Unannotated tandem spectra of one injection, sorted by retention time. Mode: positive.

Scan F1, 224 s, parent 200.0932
[91.0540, 0.52] [92.0585, 0.08] [93.0666, 0.05] [101.0579, 0.09] [111.0437, 0.08]
[114.9781, 0.05] [121.0954, 0.05] [127.1132, 0.05] [129.0539, 0.09] [135.1150, 0.05]
[147.1158, 0.05] [148.0675, 0.05] [153.0591, 0.05] [155.0160, 1.00] [156.0173, 0.12]
[156.1370, 0.05] [157.0105, 0.11] [157.1050, 0.05] [167.0417, 0.05] [172.0461, 0.05]
[183.1057, 0.09] [198.1478, 0.05]

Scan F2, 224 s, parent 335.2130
[91.0482, 0.30] [105.0384, 0.36] [106.0382, 0.38] [135.1219, 0.30] [147.1158, 0.33]
[149.0591, 1.00] [150.0653, 0.30] [158.0934, 0.30] [162.0985, 0.36] [177.0791, 0.36]
[179.0320, 0.38] [187.0235, 0.36] [193.1557, 0.32] [206.0793, 0.32] [208.9924, 0.33]
[250.1109, 0.32] [301.1358, 0.33] [303.1265, 0.33] [315.1132, 0.35] [319.1533, 0.33]
[333.1669, 0.42] [333.2112, 0.33]

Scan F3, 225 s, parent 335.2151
[105.0308, 0.46] [107.0438, 0.44] [127.0773, 0.58] [131.0847, 0.44] [132.0220, 0.44]
[138.0615, 0.46] [143.0493, 0.54] [150.0701, 0.46] [154.9022, 0.46] [171.1059, 0.88]
[182.0966, 0.48] [185.0816, 0.50] [187.0779, 0.52] [215.1190, 0.54] [225.1008, 0.58]
[234.1240, 0.66] [235.0041, 0.58] [262.1385, 0.50] [279.1320, 0.46] [295.6781, 0.50]
[318.0886, 0.46] [325.1221, 1.00]

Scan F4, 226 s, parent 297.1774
[99.0803, 0.25] [127.1137, 0.20] [153.0685, 0.20] [165.0696, 0.27] [183.1378, 0.18]
[186.0621, 0.17] [189.0711, 0.16] [190.0767, 0.26] [194.0750, 0.18] [199.0763, 0.23]
[202.0729, 0.19] [209.1182, 0.26] [211.0762, 0.32] [212.0775, 0.16] [218.0700, 0.16]
[223.0685, 0.25] [225.0900, 0.18] [237.0891, 0.74] [257.2468, 0.24] [261.1252, 0.41]
[279.1363, 1.00] [280.1417, 0.41]

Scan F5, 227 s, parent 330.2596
[101.9465, 0.09] [105.0346, 0.19] [111.0467, 0.10] [125.0582, 0.17] [145.0945, 0.09]
[149.0600, 0.88] [157.1049, 0.09] [167.1059, 0.09] [183.1390, 0.09] [206.0820, 0.09]
[209.1169, 0.53] [210.1208, 0.14] [233.1786, 0.08] [239.1245, 0.09] [251.1936, 0.08]
[254.0156, 0.09] [273.0698, 0.08] [277.1745, 0.12] [277.2076, 0.08] [279.1854, 0.11]
[295.1896, 1.00] [296.1888, 0.21]

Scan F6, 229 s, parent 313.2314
[105.0333, 0.24] [125.0949, 0.10] [127.1109, 0.08] [137.0944, 0.09] [149.0598, 1.00]
[150.0663, 0.09] [155.1061, 0.13] [159.0499, 0.06] [166.0794, 0.07] [172.1452, 0.06]
[185.0653, 0.07] [193.1622, 0.10] [207.1338, 0.08] [211.0740, 0.09] [227.1129, 0.07]
[237.8105, 0.07] [249.1150, 0.07] [257.1859, 0.07] [258.1852, 0.08] [275.2056, 0.15]
[293.2127, 0.15] [311.2118, 0.14]

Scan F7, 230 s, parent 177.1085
[95.0877, 0.07] [96.9973, 0.06] [103.0720, 0.07] [105.0328, 1.00] [106.0345, 0.19]
[117.0006, 0.06] [119.0517, 0.07] [121.0954, 0.07] [123.0426, 0.37] [124.0429, 0.06]
[125.0614, 0.06] [127.0056, 0.06] [129.0213, 0.15] [133.1013, 0.09] [140.9619, 0.06]
[141.9551, 0.06] [147.0325, 0.12] [147.1303, 0.06] [149.0248, 0.09] [149.0588, 0.06]
[163.1305, 0.10] [175.1465, 0.16]

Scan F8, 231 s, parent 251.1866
[106.0750, 0.45] [109.1046, 0.47] [113.0187, 0.40] [117.0060, 0.49] [121.0997, 0.40]
[123.0770, 0.40] [127.0392, 0.45] [133.0979, 0.53] [145.9268, 0.55] [163.1127, 0.43]
[195.1032, 0.43] [207.0989, 0.38] [217.1974, 0.57] [218.0333, 0.55] [222.1067, 0.53]
[224.1650, 0.43] [231.1234, 0.51] [232.0809, 1.00] [233.1589, 0.70] [235.1442, 0.49]
[235.1717, 0.51] [249.1443, 0.32]

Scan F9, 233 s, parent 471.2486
[102.0430, 0.04] [133.0654, 0.08] [137.0579, 0.05] [147.0431, 0.07] [178.0726, 0.05]
[183.1014, 0.04] [188.0898, 0.05] [203.0874, 0.04] [209.1159, 0.04] [233.0777, 0.16]
[235.0705, 0.06] [236.0873, 0.04] [240.0725, 0.04] [259.0890, 0.04] [261.1086, 0.39]
[262.1134, 0.13] [267.0960, 0.08] [296.0952, 0.04] [309.1479, 1.00] [310.1510, 0.22]
[311.1501, 0.14] [469.1685, 0.05]

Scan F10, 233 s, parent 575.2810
[160.9923, 0.07] [239.9278, 0.05] [251.1527, 0.05] [261.1110, 0.20] [262.1129, 0.05]
[335.1802, 0.07] [337.1042, 1.00] [337.1938, 0.06] [338.1073, 0.26] [339.2818, 0.04]
[340.0728, 0.05] [345.2298, 0.05] [358.7104, 0.05] [365.1389, 0.07] [369.1450, 0.05]
[383.2165, 0.05] [440.6976, 0.06] [481.1036, 0.05] [497.9743, 0.05] [500.7913, 0.05]
[540.8561, 0.05] [573.1951, 0.05]

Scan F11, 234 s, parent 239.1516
[92.0584, 0.03] [105.0335, 0.75] [106.0359, 0.11] [123.0438, 0.04] [163.0747, 1.00]
[164.0796, 0.12]

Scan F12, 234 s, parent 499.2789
[137.0609, 0.06] [171.1239, 0.06] [189.0710, 0.05] [209.1495, 0.07] [259.0869, 0.05]
[261.1090, 1.00] [262.1127, 0.18] [263.1207, 0.14] [265.0985, 0.04] [269.0649, 0.04]
[293.1770, 0.06] [302.1024, 0.05] [319.1637, 0.05] [332.1593, 0.04] [337.1082, 0.08]
[347.0200, 0.05] [348.2359, 0.05] [358.1982, 0.05] [371.1186, 0.04] [373.1476, 0.05]
[483.3013, 0.06] [497.2959, 0.06]

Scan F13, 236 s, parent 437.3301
[106.0729, 0.21] [123.0813, 0.21] [129.9715, 0.22] [143.0896, 0.22] [200.0554, 0.22]
[202.0769, 0.23] [227.1266, 0.62] [233.1148, 0.24] [248.9234, 0.23] [269.1479, 0.23]
[277.1525, 0.25] [282.1099, 0.22] [287.0876, 0.21] [341.1605, 0.22] [343.1859, 0.23]
[350.2275, 0.22] [377.1103, 0.24] [383.6718, 0.25] [419.2758, 0.28] [423.1524, 0.22]
[435.2318, 1.00] [435.2630, 0.58]

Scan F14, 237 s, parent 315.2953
[105.0338, 0.45] [126.9204, 0.07] [133.1001, 0.06] [139.0819, 0.06] [149.0600, 1.00]
[149.1315, 0.06] [150.0641, 0.11] [159.1177, 0.06] [171.1020, 0.06] [208.1078, 0.06]
[212.2006, 0.62] [213.2005, 0.14] [214.0818, 0.07] [217.1064, 0.07] [223.1628, 0.08]
[224.0220, 0.06] [246.1051, 0.06] [263.2017, 0.06] [266.0999, 0.06] [282.1734, 0.06]
[288.0993, 0.07] [313.1649, 0.11]

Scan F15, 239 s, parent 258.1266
[105.0336, 0.56] [106.0362, 0.05] [160.9905, 0.08] [163.0757, 1.00] [164.0782, 0.17]
[179.0006, 0.08] [197.0135, 0.05] [239.1273, 0.35] [240.1304, 0.10]

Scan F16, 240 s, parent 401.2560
[95.0527, 0.38] [105.0372, 0.46] [112.0884, 0.37] [113.0863, 0.39] [125.0959, 0.55]
[141.0864, 0.42] [147.0531, 0.35] [149.1000, 0.35] [157.0871, 0.75] [167.1360, 0.38]
[171.1024, 0.79] [189.1154, 0.73] [213.1137, 0.70] [218.8708, 0.38] [227.1247, 1.00]
[229.0972, 0.41] [238.0949, 0.35] [239.1338, 0.38] [258.0914, 0.37] [296.0952, 0.41]
[365.2243, 0.48] [383.2005, 0.44]

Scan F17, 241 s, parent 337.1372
[123.0571, 0.36] [137.0587, 0.34] [144.1071, 0.50] [209.1189, 0.36] [215.0256, 0.33]
[217.1007, 0.38] [218.0025, 0.31] [224.0757, 0.38] [227.0799, 0.39] [227.1369, 0.33]
[229.0377, 0.41] [245.1112, 0.39] [251.0299, 0.41] [253.9873, 0.41] [258.0941, 0.38]
[272.1048, 0.33] [280.1831, 0.34] [310.0546, 0.34] [311.1058, 0.38] [319.1888, 0.36]
[335.1846, 1.00] [335.2201, 0.50]

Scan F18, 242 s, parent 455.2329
[126.0595, 0.16] [130.0872, 0.19] [131.0824, 0.16] [164.0817, 0.16] [181.0865, 0.17]
[215.0781, 0.20] [233.0665, 0.16] [258.0979, 0.29] [261.1101, 1.00] [262.1028, 0.19]
[303.1923, 0.16] [305.1307, 0.19] [334.1331, 0.17] [334.1636, 0.21] [339.1892, 0.16]
[363.1528, 0.18] [385.2628, 0.16] [401.1194, 0.30] [407.1728, 0.17] [437.2349, 0.20]
[452.2690, 0.33] [453.2122, 0.48]

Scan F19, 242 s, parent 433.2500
[111.0427, 0.57] [113.0558, 0.40] [129.0936, 0.43] [147.1206, 0.48] [155.0731, 1.00]
[163.1102, 0.55] [185.0978, 0.43] [217.1050, 0.43] [231.1237, 0.69] [234.1179, 0.47]
[245.1410, 0.76] [258.0989, 0.43] [260.1046, 0.43] [261.1165, 0.71] [263.1244, 0.45]
[290.1111, 0.41] [313.1327, 0.48] [353.1848, 0.45] [380.2448, 0.41] [413.2094, 0.50]
[415.2188, 0.55] [433.2506, 0.59]

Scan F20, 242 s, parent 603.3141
[121.1010, 0.04] [135.0364, 0.04] [163.1102, 0.04] [179.0028, 0.04] [233.1150, 0.04]
[261.1093, 0.31] [312.1729, 0.04] [313.8650, 0.04] [335.2179, 0.04] [337.1136, 0.04]
[357.1118, 0.04] [359.2115, 0.07] [365.1366, 1.00] [365.1932, 0.04] [366.0832, 0.05]
[366.1378, 0.22] [367.1426, 0.06] [367.1966, 0.05] [369.2127, 0.04] [428.2028, 0.04]
[440.7186, 0.04] [542.3324, 0.04]

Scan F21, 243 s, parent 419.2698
[125.0947, 0.13] [157.0821, 0.07] [171.0987, 0.06] [184.0982, 0.05] [189.1114, 0.10]
[213.1126, 0.37] [217.1424, 0.14] [227.1289, 0.62] [228.1319, 0.18] [231.1223, 0.30]
[245.1376, 0.31] [258.0986, 0.11] [261.1069, 0.17] [300.1531, 0.07] [302.1682, 0.05]
[363.2094, 0.05] [383.2079, 0.23] [384.2103, 0.10] [387.2391, 0.14] [401.2160, 1.00]
[402.2202, 0.16] [417.1610, 0.07]

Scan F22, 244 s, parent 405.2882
[97.1033, 0.13] [125.0983, 0.13] [143.1044, 0.06] [163.0770, 0.06] [171.1022, 0.21]
[189.1109, 0.32] [199.1313, 0.08] [217.1413, 0.77] [218.1523, 0.06] [219.1503, 0.08]
[227.1268, 0.32] [245.1375, 0.97] [246.1399, 0.17] [261.1069, 0.05] [276.1471, 0.05]
[283.1394, 0.05] [342.1516, 0.05] [369.2242, 0.24] [370.2307, 0.12] [387.2384, 1.00]
[388.2412, 0.28] [403.2099, 0.09]

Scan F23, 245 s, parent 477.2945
[91.0538, 0.08] [105.0332, 0.43] [117.0910, 0.23] [123.0447, 0.11] [163.0742, 1.00]
[164.0785, 0.22] [227.1290, 0.14] [239.1278, 0.78] [240.1290, 0.13] [241.1241, 0.08]
[243.2189, 0.07] [245.1399, 0.34] [253.1434, 0.12] [258.0880, 0.07] [262.1060, 0.09]
[271.1534, 0.09] [273.1025, 0.08] [289.1648, 0.12] [441.2469, 0.14] [442.2431, 0.08]
[445.2605, 0.07] [459.2581, 0.22]

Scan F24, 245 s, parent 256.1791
[105.0329, 0.22] [117.0894, 0.12] [163.0750, 1.00] [164.0793, 0.14] [197.0855, 0.03]
[239.1288, 0.06]

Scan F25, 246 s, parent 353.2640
[113.0630, 0.36] [134.1022, 0.36] [141.1294, 0.36] [159.0799, 0.38] [159.1050, 0.38]
[163.1406, 0.47] [170.1759, 0.48] [193.0810, 0.73] [205.1212, 0.64] [211.1478, 0.38]
[227.0528, 0.42] [237.0628, 0.42] [239.1143, 0.42] [258.0992, 0.41] [269.0498, 0.42]
[271.0593, 0.38] [293.1328, 0.38] [331.0912, 0.45] [335.2103, 0.56] [351.1806, 0.42]
[351.2059, 1.00] [351.2271, 0.48]

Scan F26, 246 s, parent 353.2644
[125.0613, 0.20] [135.1103, 0.19] [147.0772, 0.19] [167.0391, 0.19] [171.1058, 0.19]
[191.0062, 0.18] [193.1227, 0.19] [195.0615, 0.19] [200.0134, 0.21] [203.1186, 0.19]
[222.0622, 0.23] [235.1259, 0.42] [262.0997, 0.19] [263.1985, 0.18] [277.1162, 0.19]
[293.1772, 0.19] [301.2220, 0.19] [333.1871, 0.20] [334.2356, 0.19] [337.2777, 0.19]
[348.6630, 0.19] [351.2149, 1.00]

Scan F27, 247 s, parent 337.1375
[105.0352, 0.61] [109.0693, 0.74] [125.0547, 0.65] [150.9778, 0.61] [167.0262, 0.61]
[195.0671, 0.65] [197.1163, 0.77] [207.1167, 0.74] [212.1690, 0.77] [221.2186, 0.65]
[227.1308, 0.65] [235.0052, 0.74] [244.0570, 0.77] [262.1351, 0.68] [267.1779, 0.74]
[280.2263, 0.68] [290.2092, 0.65] [293.1738, 0.74] [321.0909, 0.81] [322.1547, 0.74]
[335.1559, 0.84] [335.1884, 1.00]

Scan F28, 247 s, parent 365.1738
[95.0884, 0.63] [130.0668, 0.52] [137.0959, 0.48] [155.1027, 0.85] [161.0042, 0.63]
[196.0764, 0.50] [201.1003, 0.54] [209.1188, 0.50] [215.0226, 0.52] [251.0897, 0.50]
[261.1220, 0.48] [267.1173, 0.57] [280.0865, 0.59] [286.0377, 0.52] [327.1775, 0.48]
[329.1406, 0.57] [334.7192, 0.63] [335.2847, 0.50] [336.9017, 0.65] [346.1540, 0.48]
[347.1461, 0.52] [363.1760, 1.00]

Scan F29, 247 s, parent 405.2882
[97.1014, 0.07] [107.0861, 0.04] [125.0967, 0.05] [171.1013, 0.07] [189.1117, 0.04]
[199.1295, 0.04] [217.1414, 0.16] [227.1271, 0.17] [245.1377, 0.27] [246.1401, 0.03]
[285.1727, 0.04] [369.2264, 0.18] [370.2318, 0.05] [385.2568, 0.03] [387.2366, 1.00]
[388.2383, 0.26] [389.2428, 0.04]

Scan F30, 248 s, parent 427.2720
[93.0704, 0.38] [109.0982, 0.35] [133.1002, 0.38] [139.1124, 0.35] [205.1269, 0.40]
[207.1338, 0.38] [243.1755, 0.37] [261.1091, 0.48] [267.1403, 0.41] [295.1892, 0.54]
[311.2319, 0.38] [327.1127, 0.40] [371.2719, 0.38] [377.2257, 0.41] [389.3203, 0.41]
[395.2856, 0.56] [399.1306, 0.71] [408.2067, 0.49] [409.2743, 0.37] [425.2200, 0.83]
[425.2529, 1.00] [425.3068, 0.37]

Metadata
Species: Homo sapiens
Instrument: maXis
Material: skin swab
Title: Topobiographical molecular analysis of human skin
